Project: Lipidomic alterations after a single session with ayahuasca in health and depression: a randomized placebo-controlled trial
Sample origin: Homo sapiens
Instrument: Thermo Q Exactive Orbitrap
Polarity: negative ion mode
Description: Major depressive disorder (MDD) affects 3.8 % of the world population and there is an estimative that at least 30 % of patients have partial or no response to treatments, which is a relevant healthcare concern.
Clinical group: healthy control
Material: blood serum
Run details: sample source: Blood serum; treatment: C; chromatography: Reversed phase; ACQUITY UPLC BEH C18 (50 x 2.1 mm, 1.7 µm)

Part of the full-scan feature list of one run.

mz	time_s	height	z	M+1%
715.287	574	1.3e5	-	-
448.997	574	1.2e5	-	-
574.965	574	1.1e5	-	-
893.611	574	1.0e5	-	-
305.161	574	1.0e5	-	-
189.980	575	4.7e5	-	-
465.041	575	1.6e5	-	-
289.129	575	1.3e5	-	-
345.229	576	1.2e5	-	-
141.092	576	1.4e5	-	-
512.328	576	1.3e5	-	-
363.042	576	1.2e5	-	-
361.187	576	1.2e5	-	-
249.150	576	8.9e4	-	-
113.061	577	1.5e5	-	-
387.330	577	1.4e5	-	-
278.001	577	1.3e5	-	-
614.984	577	1.2e5	-	-
168.030	577	1.1e5	-	-
253.144	577	1.0e5	-	-
245.103	578	1.6e5	-	-
299.223	578	1.2e5	-	-
532.982	578	1.2e5	-	-
593.317	578	1.2e5	-	-
371.171	578	1.1e5	-	-
313.239	578	9.2e4	-	-
203.991	578	1.8e5	-	-
217.090	578	1.6e5	-	-
173.082	578	1.5e5	-	-
429.213	578	1.2e5	-	-
229.144	579	1.2e5	-	-
378.058	580	1.1e5	-	-
173.045	580	1.1e5	-	-
149.061	580	8.8e4	-	-
343.176	581	1.3e5	-	-
568.353	581	1.2e5	-	-
182.989	581	9.5e4	-	-
317.197	581	1.4e5	-	-
241.181	581	1.4e5	-	-
526.331	581	1.3e5	-	-
101.061	581	1.1e5	-	-
315.181	581	1.0e5	-	-
248.080	582	1.4e5	-	-
385.223	582	1.1e5	-	-
350.948	582	9.4e4	-	-
269.176	582	8.2e4	-	-
353.342	584	2.6e5	-	-
359.208	584	1.2e5	-	-
275.026	584	1.0e5	-	-
278.001	584	7.9e4	-	-
227.093	584	1.2e5	-	-
137.027	585	4.7e5	-	-
298.247	585	1.6e5	-	-
375.203	585	1.3e5	-	-
379.252	585	1.2e5	-	-
301.078	585	1.1e5	-	-
441.018	586	2.1e5	-	-
217.108	586	1.6e5	-	-
123.902	586	1.4e5	-	-
418.913	586	1.2e5	-	-
285.134	586	1.0e5	-	-
216.994	586	3.5e5	-	-
227.165	586	1.9e5	-	-
363.203	586	1.3e5	-	-
377.004	586	1.1e5	-	-
269.013	587	1.5e5	-	-
221.067	588	1.5e5	-	-
163.040	588	1.0e5	-	-
197.963	589	1.7e5	-	-
563.540	589	1.1e5	-	-
209.934	589	1.1e5	-	-
139.076	589	1.1e5	-	-
255.124	589	1.0e5	-	-
168.030	589	1.4e5	-	-
453.395	589	1.3e5	-	-
417.250	589	1.3e5	-	-
471.280	589	1.2e5	-	-
301.129	589	1.0e5	-	-
393.267	589	9.8e4	-	-
188.972	589	9.4e4	-	-
356.965	590	1.4e5	-	-
229.108	590	1.2e5	-	-
219.999	590	1.0e5	-	-
276.931	591	1.3e5	-	-
159.103	591	1.2e5	-	-
433.245	591	1.1e5	-	-
467.286	591	2.0e5	-	-
187.134	591	1.5e5	-	-
229.144	591	1.4e5	-	-
225.113	591	1.3e5	-	-
354.014	591	1.2e5	-	-
347.171	591	1.2e5	-	-
419.229	592	1.3e5	-	-
267.233	592	1.3e5	-	-
346.879	592	1.3e5	-	-
157.051	592	1.2e5	-	-
393.171	592	1.1e5	-	-
516.935	592	9.2e4	-	-
235.954	593	3.2e5	-	-
558.303	593	1.5e5	-	-
217.088	593	1.5e5	-	-
361.012	593	1.3e5	-	-
229.045	593	1.2e5	-	-
361.187	593	1.0e5	-	-
345.228	594	1.5e5	-	-
231.087	594	1.3e5	-	-
588.306	594	1.0e5	-	-
199.053	594	1.0e5	-	-
215.010	595	2.0e5	-	-
490.251	595	1.2e5	-	-
171.066	595	1.1e5	-	-
201.031	595	1.1e5	-	-
408.870	595	1.1e5	-	-
216.004	595	9.7e4	-	-
276.943	595	9.5e4	-	-
217.014	596	3.5e5	-	-
445.257	596	1.6e5	-	-
248.080	596	1.5e5	-	-
371.207	596	1.2e5	-	-
216.994	596	3.3e5	-	-
768.316	596	1.6e5	-	-
803.262	596	1.4e5	-	-
213.016	596	1.2e5	-	-
153.092	596	1.2e5	-	-
204.026	596	1.1e5	-	-
415.198	596	9.7e4	-	-
767.287	597	1.8e5	-	-
259.119	597	1.6e5	-	-
526.331	597	1.5e5	-	-
475.254	597	1.2e5	-	-
698.329	598	1.8e5	-	-
125.097	598	1.4e5	-	-
490.873	598	1.4e5	-	-
127.040	598	1.4e5	-	-
677.290	598	1.3e5	-	-
429.213	598	1.0e5	-	-
669.606	599	3.8e5	-	-
653.584	599	2.8e5	-	-
563.284	599	1.9e5	-	-
311.902	599	1.3e5	-	-
359.208	599	1.2e5	-	-
315.927	599	1.0e5	-	-
137.027	599	4.4e5	-	-
644.559	599	4.3e5	-	-
645.553	599	3.3e5	-	-
313.931	599	2.9e5	-	-
199.134	599	1.8e5	-	-
285.134	599	1.3e5	-	-
407.266	600	1.8e5	-	-
148.970	600	1.3e5	-	-
126.987	600	1.2e5	-	-
269.013	600	1.0e5	-	-
346.878	601	1.5e5	-	-
445.243	601	1.3e5	-	-
173.118	601	1.0e5	-	-
289.130	601	9.7e4	-	-
298.247	601	1.4e5	-	-
241.181	601	1.2e5	-	-
674.349	601	1.1e5	-	-
664.381	602	2.0e5	-	-
512.328	602	1.3e5	-	-
314.915	602	1.1e5	-	-
183.005	602	1.1e5	-	-
264.946	602	1.1e5	-	-
280.974	602	9.4e4	-	-
486.310	603	2.3e5	-	-
122.033	603	1.6e5	-	-
270.252	603	1.5e5	-	-
472.917	603	1.4e5	-	-
371.171	603	1.2e5	-	-
331.176	604	1.6e5	-	-
562.289	604	1.5e5	-	-
457.998	604	1.4e5	-	-
465.352	604	1.2e5	-	-
227.092	604	9.6e4	-	-
561.326	604	3.1e5	-	-
550.529	604	2.4e5	-	-
428.915	604	2.0e5	-	-
285.271	604	1.8e5	-	-
183.033	605	2.3e5	-	-
347.171	605	1.4e5	-	-
252.979	605	1.1e5	-	-
200.174	606	2.1e5	-	-
389.182	606	1.7e5	-	-
243.160	606	1.9e5	-	-
146.025	606	1.7e5	-	-
101.061	606	1.6e5	-	-
461.240	606	1.6e5	-	-
641.262	607	3.0e5	-	-
449.098	607	2.4e5	-	-
294.179	607	2.2e5	-	-
301.011	607	1.5e5	-	-
475.254	607	1.5e5	-	-
375.239	607	1.4e5	-	-
411.348	607	1.3e5	-	-
216.992	608	4.0e5	-	-
640.266	608	2.6e5	-	-
665.583	608	2.0e5	-	-
285.207	608	2.0e5	-	-
227.165	608	2.0e5	-	-
715.286	608	1.9e5	-	-
407.283	608	1.9e5	-	-
619.567	608	1.6e5	-	-
304.964	609	2.7e5	-	-
681.303	609	2.7e5	-	-
593.319	609	2.3e5	-	-
448.336	609	2.1e5	-	-
241.145	609	1.9e5	-	-
359.208	609	1.5e5	-	-
429.213	609	1.4e5	-	-
357.192	609	2.5e5	-	-
283.192	609	2.2e5	-	-
611.365	609	2.1e5	-	-
341.196	609	1.9e5	-	-
509.316	609	1.7e5	-	-
345.156	609	1.7e5	-	-
199.134	609	1.6e5	-	-
441.018	609	1.4e5	-	-
173.118	609	1.4e5	-	-
380.033	610	3.4e5	-	-
401.218	610	2.5e5	-	-
531.284	610	2.4e5	-	-
298.157	610	2.4e5	-	-
301.166	610	2.3e5	-	-
819.312	610	2.2e5	-	-
113.061	610	2.0e5	-	-
180.067	610	1.7e5	-	-
338.914	610	1.6e5	-	-
259.119	610	1.3e5	-	-
770.315	611	1.7e5	-	-
217.108	612	2.2e5	-	-
562.328	612	1.4e5	-	-
563.284	612	2.2e5	-	-
317.197	612	1.9e5	-	-
371.869	612	1.7e5	-	-
588.306	612	1.5e5	-	-
389.077	613	3.8e5	-	-
217.014	613	3.6e5	-	-
621.582	613	3.1e5	-	-
665.609	613	2.9e5	-	-
465.431	613	2.8e5	-	-
762.599	613	2.7e5	-	-
252.979	613	1.7e5	-	-
209.969	613	1.6e5	-	-
403.233	613	1.6e5	-	-
141.061	613	1.5e5	-	-
146.969	613	1.3e5	-	-
141.023	614	2.9e5	-	-
387.203	614	2.1e5	-	-
387.330	614	1.5e5	-	-
537.390	614	3.6e5	-	-
327.254	614	2.0e5	-	-
124.847	614	1.1e5	-	-
537.304	615	4.4e5	-	-
409.405	615	3.5e5	-	-
465.335	615	2.3e5	-	-
376.892	615	2.2e5	-	-
459.260	615	2.2e5	-	-
634.328	615	2.2e5	-	-
287.912	615	1.7e5	-	-
419.228	615	1.7e5	-	-
445.244	615	1.6e5	-	-
213.026	616	3.8e5	-	-
501.417	616	2.5e5	-	-
766.343	616	1.9e5	-	-
536.389	616	1.9e5	-	-
276.959	616	1.5e5	-	-
333.156	617	2.4e5	-	-
239.128	617	2.1e5	-	-
346.879	617	2.1e5	-	-
141.011	617	3.2e5	-	-
299.150	617	2.6e5	-	-
259.119	617	2.0e5	-	-
300.263	617	1.8e5	-	-
345.228	618	2.2e5	-	-
619.350	618	2.1e5	-	-
592.921	618	1.7e5	-	-
465.041	618	1.5e5	-	-
285.271	618	1.5e5	-	-
407.282	619	2.7e5	-	-
512.856	619	1.8e5	-	-
430.835	619	1.8e5	-	-
224.993	619	1.8e5	-	-
215.010	619	1.6e5	-	-
312.899	619	3.3e5	-	-
391.306	619	2.2e5	-	-
418.955	619	2.1e5	-	-
750.304	619	1.8e5	-	-
371.171	619	1.4e5	-	-
216.992	620	4.4e5	-	-
693.338	620	2.4e5	-	-
392.905	621	4.7e5	-	-
141.023	621	3.4e5	-	-
319.034	621	3.0e5	-	-
174.992	621	2.9e5	-	-
216.004	621	2.3e5	-	-
922.579	621	1.7e5	-	-
336.952	622	3.4e5	-	-
357.192	622	2.4e5	-	-
403.197	622	2.4e5	-	-
572.876	622	3.3e5	-	-
202.030	622	3.0e5	-	-
563.276	622	3.0e5	-	-
538.306	622	2.4e5	-	-
209.969	622	2.2e5	-	-
650.799	622	2.0e5	-	-
203.030	622	1.9e5	-	-
229.108	622	1.8e5	-	-
490.819	622	1.7e5	-	-
468.837	622	1.7e5	-	-
688.310	623	3.9e5	-	-
973.784	623	3.7e5	1	67
355.011	623	3.4e5	-	-
314.980	623	3.3e5	-	-
644.357	623	2.2e5	-	-
471.280	623	1.8e5	-	-
330.947	623	1.8e5	-	-
216.993	624	4.5e5	-	-
526.331	624	3.3e5	-	-
328.959	624	2.9e5	-	-
345.156	624	2.4e5	-	-
457.245	624	2.0e5	-	-
534.821	624	2.0e5	-	-
750.304	624	4.3e5	-	-
255.949	624	4.2e5	-	-
256.946	624	4.1e5	-	-
369.301	624	4.0e5	-	-
684.598	624	3.6e5	-	-
393.268	624	2.7e5	-	-
276.959	624	1.9e5	-	-
733.566	625	4.4e5	-	-
294.888	625	3.9e5	-	-
556.857	625	3.9e5	-	-
802.264	625	3.8e5	-	-
183.033	625	3.0e5	-	-
299.150	625	2.8e5	-	-
209.934	625	2.5e5	-	-
259.155	625	2.5e5	-	-
358.962	625	1.8e5	-	-
338.914	626	3.3e5	-	-
300.912	626	2.8e5	-	-
661.614	626	2.8e5	-	-
767.286	626	2.8e5	-	-
465.431	626	2.8e5	-	-
300.081	626	2.7e5	-	-
582.377	626	2.4e5	-	-
224.993	626	2.3e5	-	-
454.292	626	2.3e5	-	-
216.004	626	2.2e5	-	-
140.972	626	2.1e5	-	-
216.917	626	2.1e5	-	-
325.311	626	2.0e5	-	-
245.103	626	1.7e5	-	-
442.980	626	3.6e5	-	-
228.045	626	2.6e5	-	-
113.061	626	2.4e5	-	-
200.945	626	2.3e5	-	-
203.991	627	3.5e5	-	-
819.313	627	3.0e5	-	-
431.228	627	2.8e5	-	-
306.027	627	2.4e5	-	-
159.976	627	2.1e5	-	-
408.870	628	4.7e5	-	-
765.341	628	4.6e5	-	-
661.526	628	3.7e5	-	-
695.630	628	3.5e5	-	-
366.271	628	2.5e5	-	-
476.909	628	2.5e5	-	-
360.017	628	2.3e5	-	-
635.324	629	3.9e5	-	-
375.294	629	3.8e5	-	-
209.004	629	3.3e5	-	-
298.157	629	3.0e5	-	-
711.342	629	2.8e5	-	-
217.088	629	2.6e5	-	-
316.924	629	2.5e5	-	-
465.574	629	1.9e5	-	-
420.916	629	1.8e5	-	-
689.557	629	4.4e5	-	-
412.950	629	4.3e5	-	-
304.964	629	3.3e5	-	-
491.245	629	3.0e5	-	-
254.907	629	2.7e5	-	-
235.954	629	2.6e5	-	-
621.208	630	4.7e5	-	-
663.629	630	4.1e5	-	-
393.268	630	3.5e5	-	-
332.884	630	3.5e5	-	-
257.140	630	3.1e5	-	-
592.922	630	3.0e5	-	-
301.011	630	2.5e5	-	-
550.840	631	4.3e5	-	-
396.876	631	4.2e5	-	-
547.261	631	3.7e5	-	-
465.335	631	3.6e5	-	-
562.290	631	3.5e5	-	-
373.011	631	3.0e5	-	-
544.231	631	2.9e5	-	-
440.950	631	2.7e5	-	-
478.986	631	2.7e5	-	-
